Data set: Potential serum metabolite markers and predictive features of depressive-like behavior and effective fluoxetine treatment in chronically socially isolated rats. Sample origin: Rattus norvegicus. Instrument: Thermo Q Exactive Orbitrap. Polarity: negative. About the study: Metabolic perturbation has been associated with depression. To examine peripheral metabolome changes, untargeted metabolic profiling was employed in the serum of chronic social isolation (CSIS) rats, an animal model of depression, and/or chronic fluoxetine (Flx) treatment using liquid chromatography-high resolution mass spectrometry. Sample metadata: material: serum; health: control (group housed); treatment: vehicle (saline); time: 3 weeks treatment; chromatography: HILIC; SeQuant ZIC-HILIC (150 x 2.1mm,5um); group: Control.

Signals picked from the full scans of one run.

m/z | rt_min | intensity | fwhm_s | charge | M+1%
75.009 | 0.38 | 8.3e4 | 14 | - | -
89.003 | 0.38 | 1.1e4 | 21 | - | -
94.926 | 0.50 | 5.5e4 | 25 | - | -
145.052 | 0.50 | 3.3e4 | 25 | - | -
144.925 | 0.55 | 8.8e4 | 25 | - | -
421.226 | 0.79 | 1.3e5 | 14 | - | -
144.925 | 0.79 | 1.0e5 | 14 | - | -
477.324 | 0.85 | 8.9e4 | 34 | - | -
110.977 | 0.90 | 3.6e5 | 13 | - | -
240.979 | 0.90 | 6.2e4 | 27 | - | -
267.160 | 0.96 | 5.4e5 | 10 | - | -
297.243 | 0.96 | 4.3e5 | 17 | - | -
475.307 | 0.96 | 3.8e5 | 13 | - | -
309.207 | 0.96 | 3.8e5 | 17 | - | -
355.205 | 0.96 | 3.1e5 | 17 | - | -
261.113 | 0.96 | 2.3e5 | 13 | - | -
233.155 | 0.96 | 2.1e5 | 10 | - | -
293.212 | 0.96 | 1.9e5 | 17 | - | -
162.984 | 0.96 | 1.9e5 | 17 | - | -
283.155 | 0.96 | 1.7e5 | 10 | - | -
183.103 | 0.96 | 1.4e5 | 20 | - | -
315.197 | 0.96 | 1.3e5 | 13 | - | -
211.135 | 0.96 | 1.2e5 | 20 | - | -
236.106 | 0.96 | 8.4e4 | 31 | - | -
121.031 | 1.01 | 3.8e5 | 13 | - | -
138.021 | 1.01 | 3.8e5 | 31 | - | -
137.098 | 1.01 | 3.7e5 | 27 | - | -
86.000 | 1.01 | 3.4e5 | 13 | - | -
231.932 | 1.01 | 2.4e5 | 17 | - | -
158.083 | 1.01 | 2.3e5 | 20 | - | -
115.041 | 1.01 | 2.1e5 | 20 | - | -
143.073 | 1.01 | 1.8e5 | 24 | - | -
393.229 | 1.01 | 1.7e5 | 20 | - | -
257.176 | 1.01 | 1.6e5 | 24 | - | -
237.113 | 1.01 | 1.4e5 | 20 | - | -
179.072 | 1.01 | 1.4e5 | 20 | - | -
169.088 | 1.01 | 1.2e5 | 20 | - | -
141.093 | 1.01 | 1.2e5 | 14 | - | -
241.145 | 1.01 | 1.2e5 | 17 | - | -
239.129 | 1.01 | 9.8e4 | 13 | - | -
343.212 | 1.01 | 9.6e4 | 17 | - | -
161.024 | 1.01 | 8.3e4 | 20 | - | -
435.275 | 1.01 | 7.9e4 | 24 | - | -
167.109 | 1.01 | 7.7e4 | 20 | - | -
122.026 | 1.01 | 7.6e4 | 20 | - | -
167.072 | 1.01 | 7.2e4 | 10 | - | -
395.245 | 1.01 | 6.8e4 | 31 | - | -
347.187 | 1.01 | 6.3e4 | 24 | - | -
155.073 | 1.01 | 5.6e4 | 31 | - | -
198.024 | 1.01 | 5.3e4 | 24 | - | -
87.009 | 1.07 | 5.5e5 | 14 | - | -
66.010 | 1.07 | 5.2e5 | 10 | - | -
885.550 | 1.07 | 4.5e5 | 10 | - | -
291.066 | 1.07 | 4.2e5 | 10 | - | -
118.905 | 1.07 | 4.1e5 | 14 | - | -
116.909 | 1.07 | 4.0e5 | 14 | - | -
126.937 | 1.07 | 4.0e5 | 14 | - | -
162.840 | 1.07 | 3.7e5 | 14 | - | -
160.843 | 1.07 | 3.7e5 | 14 | - | -
96.010 | 1.07 | 2.9e5 | 20 | - | -
128.934 | 1.07 | 2.7e5 | 14 | - | -
92.035 | 1.07 | 2.6e5 | 14 | - | -
75.009 | 1.07 | 1.9e5 | 14 | - | -
201.058 | 1.07 | 1.7e5 | 10 | - | -
857.519 | 1.07 | 1.7e5 | 10 | - | -
135.972 | 1.07 | 1.7e5 | 10 | - | -
115.922 | 1.07 | 1.5e5 | 17 | - | -
178.881 | 1.07 | 1.5e5 | 20 | - | -
120.903 | 1.07 | 1.3e5 | 20 | - | -
117.021 | 1.07 | 7.8e4 | 10 | - | -
144.068 | 1.07 | 7.4e4 | 10 | - | -
116.930 | 1.13 | 2.0e5 | 31 | - | -
256.065 | 1.13 | 1.4e5 | 14 | - | -
146.967 | 1.13 | 1.0e5 | 14 | - | -
166.016 | 1.13 | 7.0e4 | 14 | - | -
204.125 | 1.13 | 3.9e4 | 14 | - | -
119.948 | 1.13 | 3.9e4 | 11 | - | -
430.127 | 1.13 | 3.5e4 | 14 | - | -
396.203 | 1.13 | 2.4e4 | 20 | - | -
133.993 | 1.13 | 1.5e4 | 17 | - | -
281.099 | 1.19 | 8.7e4 | 17 | - | -
254.080 | 1.19 | 5.4e4 | 14 | - | -
138.032 | 1.19 | 4.5e4 | 24 | - | -
420.099 | 1.19 | 4.1e4 | 14 | - | -
219.107 | 1.19 | 3.9e4 | 17 | - | -
261.044 | 1.19 | 2.9e4 | 14 | - | -
157.088 | 1.24 | 4.9e5 | 10 | - | -
398.218 | 1.24 | 3.0e5 | 10 | - | -
371.199 | 1.24 | 2.7e5 | 10 | - | -
185.083 | 1.24 | 2.4e5 | 17 | - | -
255.160 | 1.24 | 1.9e5 | 24 | - | -
485.282 | 1.24 | 1.0e5 | 14 | - | -
118.017 | 1.24 | 2.2e4 | 24 | - | -
61.990 | 1.24 | 1.7e4 | 14 | - | -
159.104 | 1.30 | 2.7e5 | 14 | - | -
215.130 | 1.30 | 2.5e5 | 14 | - | -
179.072 | 1.30 | 2.3e5 | 14 | - | -
171.067 | 1.30 | 1.9e5 | 14 | - | -
299.259 | 1.30 | 1.7e5 | 14 | - | -
227.129 | 1.30 | 1.5e5 | 14 | - | -
183.103 | 1.30 | 1.2e5 | 17 | - | -
125.930 | 1.30 | 6.8e4 | 30 | - | -
169.088 | 1.30 | 5.6e4 | 14 | - | -
233.013 | 1.30 | 5.6e4 | 17 | - | -
253.145 | 1.30 | 5.1e4 | 14 | - | -
239.129 | 1.30 | 4.0e4 | 14 | - | -
251.129 | 1.30 | 3.3e4 | 14 | - | -
208.066 | 1.30 | 2.7e4 | 14 | - | -
82.030 | 1.30 | 1.9e4 | 14 | - | -
126.906 | 1.30 | 1.7e4 | 14 | - | -
229.145 | 1.36 | 5.5e5 | 14 | - | -
145.088 | 1.36 | 5.1e5 | 14 | - | -
351.218 | 1.36 | 4.7e5 | 14 | 1 | 20
143.073 | 1.36 | 4.6e5 | 10 | - | -
145.078 | 1.36 | 3.6e5 | 10 | - | -
329.233 | 1.36 | 3.2e5 | 14 | - | -
414.213 | 1.36 | 2.5e5 | 10 | - | -
225.114 | 1.36 | 2.5e5 | 14 | - | -
163.041 | 1.36 | 2.3e5 | 17 | - | -
199.098 | 1.36 | 2.3e5 | 14 | - | -
243.124 | 1.36 | 2.0e5 | 17 | - | -
375.218 | 1.36 | 1.6e5 | 14 | - | -
430.208 | 1.36 | 1.4e5 | 10 | - | -
377.234 | 1.36 | 1.3e5 | 14 | - | -
223.098 | 1.36 | 1.2e5 | 14 | - | -
213.114 | 1.36 | 9.9e4 | 14 | - | -
153.057 | 1.36 | 9.6e4 | 14 | - | -
327.218 | 1.36 | 9.2e4 | 17 | - | -
61.986 | 1.36 | 7.8e4 | 17 | - | -
155.109 | 1.36 | 7.3e4 | 14 | - | -
152.036 | 1.36 | 7.3e4 | 10 | - | -
204.031 | 1.36 | 6.3e4 | 14 | - | -
122.026 | 1.36 | 5.3e4 | 14 | - | -
194.083 | 1.36 | 5.2e4 | 14 | - | -
403.189 | 1.36 | 4.5e4 | 10 | - | -
365.197 | 1.36 | 4.0e4 | 14 | - | -
271.155 | 1.36 | 3.6e4 | 14 | - | -
391.213 | 1.36 | 3.6e4 | 14 | - | -
83.025 | 1.42 | 1.8e5 | 36 | - | -
202.966 | 1.42 | 1.8e5 | 17 | - | -
161.025 | 1.42 | 1.2e5 | 14 | - | -
365.237 | 1.42 | 7.8e4 | 10 | - | -
130.089 | 1.42 | 7.7e4 | 10 | - | -
197.119 | 1.42 | 7.3e4 | 10 | - | -
447.315 | 1.42 | 6.1e4 | 10 | - | -
197.083 | 1.42 | 5.9e4 | 10 | - | -
134.001 | 1.42 | 4.2e4 | 14 | - | -
257.140 | 1.42 | 2.9e4 | 10 | - | -
367.214 | 1.47 | 5.0e5 | 14 | - | -
217.109 | 1.47 | 6.3e4 | 33 | - | -
119.051 | 1.53 | 3.1e5 | 13 | - | -
161.083 | 1.53 | 2.9e5 | 16 | - | -
144.068 | 1.53 | 2.5e5 | 19 | - | -
188.094 | 1.53 | 2.0e5 | 16 | - | -
79.955 | 1.53 | 1.9e5 | 16 | - | -
135.031 | 1.58 | 5.7e5 | 10 | - | -
120.902 | 1.58 | 4.1e5 | 13 | - | -
156.068 | 1.58 | 3.4e5 | 16 | - | -
143.036 | 1.58 | 2.1e5 | 16 | - | -
160.898 | 1.58 | 2.0e5 | 16 | - | -
157.052 | 1.58 | 1.6e5 | 20 | - | -
72.993 | 1.58 | 1.3e5 | 19 | - | -
144.047 | 1.58 | 1.2e5 | 16 | - | -
89.035 | 1.63 | 4.9e5 | 13 | - | -
89.014 | 1.63 | 3.9e5 | 19 | - | -
89.017 | 1.63 | 3.5e5 | 13 | - | -
89.031 | 1.63 | 1.9e5 | 16 | - | -
162.895 | 1.63 | 1.6e5 | 20 | - | -
100.935 | 1.63 | 1.6e5 | 52 | - | -
203.093 | 1.63 | 1.3e5 | 19 | - | -
173.046 | 1.63 | 1.3e5 | 20 | - | -
115.922 | 1.63 | 1.0e5 | 42 | - | -
197.809 | 1.63 | 8.3e4 | 29 | - | -
164.892 | 1.63 | 4.8e4 | 39 | - | -
230.104 | 1.69 | 4.1e5 | 20 | - | -
245.049 | 1.69 | 3.8e5 | 13 | - | -
89.047 | 1.69 | 3.6e5 | 16 | - | -
188.950 | 1.69 | 1.7e5 | 36 | - | -
85.030 | 1.69 | 1.3e5 | 29 | - | -
199.806 | 1.69 | 4.7e4 | 33 | - | -
186.042 | 1.74 | 1.9e5 | 10 | - | -
145.078 | 1.74 | 1.5e5 | 10 | - | -
231.068 | 1.74 | 7.5e4 | 16 | - | -
195.811 | 1.74 | 7.2e4 | 26 | - | -
291.091 | 1.74 | 5.8e4 | 10 | - | -
137.037 | 1.80 | 3.6e5 | 10 | - | -
265.075 | 1.80 | 3.2e5 | 13 | - | -
337.039 | 1.80 | 2.4e5 | 10 | - | -
130.024 | 1.80 | 1.0e5 | 13 | - | -
293.106 | 1.80 | 9.4e4 | 13 | - | -
134.977 | 1.80 | 7.6e4 | 10 | - | -
303.082 | 1.80 | 6.2e4 | 16 | - | -
188.094 | 1.85 | 4.7e5 | 13 | - | -
389.091 | 1.85 | 2.6e5 | 13 | - | -
250.112 | 1.85 | 1.7e5 | 13 | - | -
247.028 | 1.85 | 1.7e5 | 20 | - | -
216.088 | 1.85 | 9.9e4 | 16 | - | -
174.078 | 1.85 | 9.0e4 | 13 | - | -
101.025 | 1.85 | 7.8e4 | 23 | - | -
255.992 | 1.85 | 6.8e4 | 13 | - | -
